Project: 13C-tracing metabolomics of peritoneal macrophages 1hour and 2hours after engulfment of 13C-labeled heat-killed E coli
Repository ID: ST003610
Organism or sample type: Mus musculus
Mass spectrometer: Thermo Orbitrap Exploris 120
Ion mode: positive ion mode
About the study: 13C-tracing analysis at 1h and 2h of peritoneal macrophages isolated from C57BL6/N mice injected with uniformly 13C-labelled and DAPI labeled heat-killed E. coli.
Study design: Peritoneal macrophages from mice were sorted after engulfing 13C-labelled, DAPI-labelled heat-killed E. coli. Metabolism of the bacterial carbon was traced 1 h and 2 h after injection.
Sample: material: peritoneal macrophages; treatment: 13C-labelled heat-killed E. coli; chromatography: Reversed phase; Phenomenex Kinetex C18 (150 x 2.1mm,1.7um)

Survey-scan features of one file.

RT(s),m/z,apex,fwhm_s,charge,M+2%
103,574.808,8.2e4,1,-,-
103,856.450,7.1e4,2,-,-
104,81.521,4.6e5,2,-,-
104,449.764,2.7e5,1,-,-
104,245.186,2.5e5,2,-,-
104,450.015,2.1e5,1,-,-
104,556.080,2.0e5,1,-,-
104,726.387,1.9e5,1,-,-
104,659.337,1.8e5,1,-,-
104,464.020,1.8e5,1,-,-
104,696.798,1.6e5,1,-,-
104,702.944,1.6e5,1,-,-
104,464.270,1.6e5,1,-,-
104,765.568,1.6e5,1,-,-
104,790.800,1.3e5,1,-,-
104,713.714,1.2e5,2,-,-
104,830.228,1.2e5,1,-,-
104,787.412,1.2e5,2,-,-
104,640.613,9.3e4,2,-,-
104,718.378,8.5e4,2,-,-
104,332.871,6.7e5,1,3,-
104,670.358,2.2e5,1,-,-
104,741.553,2.0e5,1,3,-
104,781.750,1.6e5,1,-,-
104,772.905,1.4e5,1,-,-
104,590.685,1.2e5,1,-,-
104,781.915,1.2e5,1,-,-
104,791.201,1.2e5,1,-,-
104,556.281,1.2e5,1,-,-
104,830.427,1.1e5,1,-,-
104,635.903,1.1e5,1,-,-
104,590.810,9.9e4,1,-,-
104,636.046,9.8e4,1,-,-
104,747.384,7.4e4,1,-,-
104,846.415,2.7e5,1,-,-
104,634.809,1.6e5,1,-,-
104,848.817,1.6e5,1,-,-
104,674.469,7.9e4,1,-,-
104,808.597,6.2e5,1,1,-
104,846.014,3.8e5,1,-,-
104,845.814,3.5e5,1,1,-
104,846.214,3.5e5,1,-,-
104,834.410,2.4e5,1,-,-
104,846.615,1.6e5,1,-,-
104,845.615,1.5e5,2,-,-
104,834.209,1.1e5,1,-,-
104,849.018,9.8e4,1,-,-
104,89.889,7.2e4,1,-,-
104,89.867,6.1e4,1,-,-
104,892.036,6.0e4,1,-,-
104,89.912,5.9e4,1,-,-
105,857.026,7.4e4,1,-,-
105,820.211,3.3e5,2,-,-
105,820.411,2.9e5,2,-,-
105,820.010,2.6e5,2,1,-
105,820.611,1.6e5,2,-,-
105,857.226,9.3e4,1,-,-
105,819.809,1.2e5,2,1,-
105,857.427,6.8e4,1,-,-
106,623.916,2.1e5,2,-,-
106,624.518,1.8e5,2,-,-
106,520.265,1.5e5,2,3,-
106,624.117,2.9e5,2,-,-
106,624.317,2.8e5,2,-,-
106,867.192,1.3e5,2,-,-
106,520.098,1.1e5,1,3,-
106,710.611,1.0e6,1,2,-
106,710.360,6.0e5,2,2,-
106,81.521,5.7e5,5,-,-
106,357.214,4.2e5,1,2,-
106,882.893,2.2e5,1,2,-
106,660.096,2.1e5,2,-,-
106,870.446,1.6e5,1,-,-
106,779.646,1.6e5,1,2,-
106,420.726,1.5e5,1,-,-
106,779.895,1.5e5,1,-,-
106,702.357,9.7e4,1,-,-
106,313.155,6.9e5,1,-,-
106,245.186,6.4e5,1,-,-
106,318.181,4.7e5,1,-,-
106,782.703,2.2e5,2,-,-
106,782.781,2.1e5,1,-,-
106,726.798,1.9e5,1,-,-
106,99.014,1.8e5,1,-,-
106,253.141,1.5e5,2,-,-
106,947.145,1.0e5,1,-,-
107,171.138,1.1e6,2,1,-
107,260.186,7.1e5,1,-,-
107,189.149,6.9e5,1,-,-
107,158.961,6.8e5,4,-,-
107,211.130,5.2e5,2,-,-
107,110.522,3.6e5,3,-,-
107,304.212,3.2e5,1,-,-
107,176.143,3.0e5,2,-,-
107,866.691,3.0e5,3,-,-
107,215.125,2.6e5,1,-,-
107,186.956,2.6e5,4,-,-
107,352.166,2.0e5,1,-,-
107,201.008,2.0e5,3,-,-
107,88.509,1.7e5,10,-,-
